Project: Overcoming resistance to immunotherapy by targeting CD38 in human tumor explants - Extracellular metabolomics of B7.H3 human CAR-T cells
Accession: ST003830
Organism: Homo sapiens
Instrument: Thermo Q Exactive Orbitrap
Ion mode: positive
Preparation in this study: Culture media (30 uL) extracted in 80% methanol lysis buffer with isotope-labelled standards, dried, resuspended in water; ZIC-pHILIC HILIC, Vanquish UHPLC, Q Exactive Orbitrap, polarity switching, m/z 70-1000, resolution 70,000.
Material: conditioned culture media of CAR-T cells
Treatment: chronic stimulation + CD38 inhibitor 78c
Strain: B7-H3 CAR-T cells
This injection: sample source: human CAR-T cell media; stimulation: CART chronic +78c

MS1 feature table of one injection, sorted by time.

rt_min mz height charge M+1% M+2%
19.82 194.085 5.4e5 - - -
19.82 337.172 2.6e5 - - -
19.82 86.060 2.3e5 - - -
19.84 114.091 1.7e6 1 7 -
19.84 104.071 1.2e6 1 5 -
19.84 119.040 5.1e5 - - -
19.84 109.101 3.5e5 - - -
19.84 170.118 2.3e5 1 16 -
19.84 120.066 2.3e5 - - -
19.84 130.050 2.0e5 - - -
19.90 176.122 2.8e5 - - -
19.90 392.288 2.4e5 - - -
19.90 284.197 2.3e5 - - -
19.92 300.645 5.8e5 - - -
19.92 158.093 3.2e5 - - -
19.92 375.938 2.7e5 1 19 -
19.92 172.116 2.6e5 - - -
19.92 272.113 2.4e5 - - -
19.92 123.055 2.1e5 - - -
19.94 273.960 2.8e5 - - -
19.96 98.071 2.0e5 - - -
19.98 198.001 4.3e5 - - -
19.98 222.128 2.8e5 - - -
